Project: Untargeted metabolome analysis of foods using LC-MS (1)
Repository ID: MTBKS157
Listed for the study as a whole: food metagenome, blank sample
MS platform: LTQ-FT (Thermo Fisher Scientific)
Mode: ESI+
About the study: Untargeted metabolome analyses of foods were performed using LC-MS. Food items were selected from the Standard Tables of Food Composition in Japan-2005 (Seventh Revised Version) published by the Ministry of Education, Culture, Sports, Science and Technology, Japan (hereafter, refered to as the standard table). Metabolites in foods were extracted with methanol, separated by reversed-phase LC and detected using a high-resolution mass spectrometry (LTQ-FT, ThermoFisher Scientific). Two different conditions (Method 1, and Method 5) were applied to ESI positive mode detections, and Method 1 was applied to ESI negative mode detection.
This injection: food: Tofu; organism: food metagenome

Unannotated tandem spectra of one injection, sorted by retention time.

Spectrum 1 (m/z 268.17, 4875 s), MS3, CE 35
strong (>30%): 212.0634
medium (5-30%): 252.1778

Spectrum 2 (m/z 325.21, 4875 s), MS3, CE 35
strong (>30%): 247.2129 307.3184
medium (5-30%): 135.0220 137.0925 154.9086 157.2655 170.9095 185.1121 199.2051 297.2218

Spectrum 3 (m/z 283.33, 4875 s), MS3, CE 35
strong (>30%): 108.9934 148.7423

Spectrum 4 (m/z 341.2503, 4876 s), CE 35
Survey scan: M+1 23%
strong (>30%): 283.3231 325.2937
medium (5-30%): 284.2973 307.2862

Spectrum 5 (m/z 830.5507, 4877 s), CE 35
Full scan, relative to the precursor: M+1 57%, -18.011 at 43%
strong (>30%): 672.5477 712.5723 794.5811 812.4509
medium (5-30%): 751.7380 776.7357 792.1413
weak (<5%): 732.2031

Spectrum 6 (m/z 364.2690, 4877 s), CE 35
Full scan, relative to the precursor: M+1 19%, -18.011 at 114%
strong (>30%): 323.2693 346.1240 346.8857
medium (5-30%): 123.0926 136.9354 250.1848 277.0073 295.2234 321.1008 333.0974

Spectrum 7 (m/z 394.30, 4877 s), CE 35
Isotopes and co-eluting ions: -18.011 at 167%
strong (>30%): 376.2506 377.4276
medium (5-30%): 185.1406 213.2247 239.0653 252.9873 271.3090 331.0049 335.3130 352.8449

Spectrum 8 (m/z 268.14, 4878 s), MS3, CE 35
strong (>30%): 212.0370
medium (5-30%): 252.2316

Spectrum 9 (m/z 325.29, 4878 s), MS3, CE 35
strong (>30%): 307.3168
medium (5-30%): 131.0057 185.0830 198.9990 247.2847
weak (<5%): 145.1457 225.1187 253.2226 283.1694 297.1461

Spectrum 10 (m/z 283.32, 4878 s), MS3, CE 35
strong (>30%): 80.7481 162.8492
medium (5-30%): 121.2368 237.3052

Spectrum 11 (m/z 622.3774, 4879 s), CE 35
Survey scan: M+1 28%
strong (>30%): 389.2897 407.3618 425.2210 604.5237
medium (5-30%): 443.3436 447.7053 551.5703 587.2602
weak (<5%): 585.8533 603.4809

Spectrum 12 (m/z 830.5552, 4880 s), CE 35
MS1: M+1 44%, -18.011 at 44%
strong (>30%): 672.4621 712.4652 794.4573 812.2343
medium (5-30%): 319.6620 670.3419 749.9751 776.6404 798.7362 812.8897

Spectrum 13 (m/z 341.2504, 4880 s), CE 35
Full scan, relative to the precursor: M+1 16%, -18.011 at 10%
strong (>30%): 283.2798 325.2212
medium (5-30%): 284.2632 307.2141

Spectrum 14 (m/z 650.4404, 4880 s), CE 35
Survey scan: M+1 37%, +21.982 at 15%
strong (>30%): 184.0447 394.3796 400.3878 563.2634 567.8741 614.1328 622.8154 626.8102 632.5613
medium (5-30%): 467.2588

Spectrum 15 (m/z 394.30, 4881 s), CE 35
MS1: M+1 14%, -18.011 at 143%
strong (>30%): 341.2439 344.7600 359.2001 376.4572 377.2360
medium (5-30%): 156.9808 259.1798 271.0905 345.6792 363.0026

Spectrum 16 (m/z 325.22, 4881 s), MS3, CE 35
strong (>30%): 307.3356
medium (5-30%): 157.0991 168.8721 170.9656 208.9824 247.2326
weak (<5%): 135.0238 141.0029 198.8207 249.3559

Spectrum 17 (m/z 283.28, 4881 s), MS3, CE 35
strong (>30%): 90.8537 97.1172 109.0351 121.0661 134.8864 149.1752 163.0929 237.1545
medium (5-30%): 107.1106 261.5749

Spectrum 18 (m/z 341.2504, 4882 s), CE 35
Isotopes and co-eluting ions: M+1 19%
strong (>30%): 323.2610
medium (5-30%): 247.2972
weak (<5%): 305.3539

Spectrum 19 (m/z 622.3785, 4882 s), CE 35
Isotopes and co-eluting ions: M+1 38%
strong (>30%): 425.0458 587.4693
medium (5-30%): 389.2840 458.4370 567.9438

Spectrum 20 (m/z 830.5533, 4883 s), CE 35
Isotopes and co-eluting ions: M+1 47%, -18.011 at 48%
strong (>30%): 672.4367 712.4994 794.5858 812.6469
medium (5-30%): 729.9671 776.4698 793.8323 811.9446
weak (<5%): 770.7980

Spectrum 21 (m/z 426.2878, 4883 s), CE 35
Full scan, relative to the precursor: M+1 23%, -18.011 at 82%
strong (>30%): 390.3158 408.2706
medium (5-30%): 248.8090 326.0148 333.6570 380.1303 391.0706 394.9065 402.9283 410.4649

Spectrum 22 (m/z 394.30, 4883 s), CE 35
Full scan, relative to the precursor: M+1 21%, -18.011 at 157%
strong (>30%): 154.8961 184.9431 199.1317 241.1501 271.0029 344.3431 347.9345 375.3706 376.3753 383.8595

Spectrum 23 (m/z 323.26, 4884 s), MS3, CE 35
strong (>30%): 305.2878
medium (5-30%): 169.0616 183.1056 211.1834 245.2187 247.3762 267.0105 277.3234 281.2467 287.2515

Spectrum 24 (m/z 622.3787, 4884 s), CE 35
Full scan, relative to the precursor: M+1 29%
strong (>30%): 407.3394 425.2703
medium (5-30%): 255.3140 353.2542 389.3077 443.1482 551.3213 587.2024 594.7977 604.6135

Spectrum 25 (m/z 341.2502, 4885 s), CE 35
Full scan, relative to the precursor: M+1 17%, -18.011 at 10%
strong (>30%): 323.3241
weak (<5%): 247.1941

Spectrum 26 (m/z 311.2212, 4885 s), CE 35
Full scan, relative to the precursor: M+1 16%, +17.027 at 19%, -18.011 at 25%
strong (>30%): 293.2667
medium (5-30%): 275.1680
weak (<5%): 211.1495 227.1738 238.9794 253.2829

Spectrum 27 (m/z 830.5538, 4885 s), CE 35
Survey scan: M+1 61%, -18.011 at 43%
strong (>30%): 672.5033 673.4858 712.4979 713.4324 794.4993 795.5193 812.4740 813.6916
medium (5-30%): 776.3458 777.2886

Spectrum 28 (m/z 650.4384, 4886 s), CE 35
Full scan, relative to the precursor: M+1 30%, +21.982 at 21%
strong (>30%): 184.0948
medium (5-30%): 356.3440 443.8563 520.3419 535.7705 552.9307 579.4120 583.3251 601.4193 632.5775

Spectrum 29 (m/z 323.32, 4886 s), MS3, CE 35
strong (>30%): 247.2292 305.3184
medium (5-30%): 157.0462 161.4662 193.0594 197.3239 205.1512 225.2448 239.0749 245.2914

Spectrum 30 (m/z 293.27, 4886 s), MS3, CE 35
strong (>30%): 275.2102
medium (5-30%): 94.8884 123.0020 151.1328 153.1325 164.9933 235.2764 247.2467 251.2010 257.2020
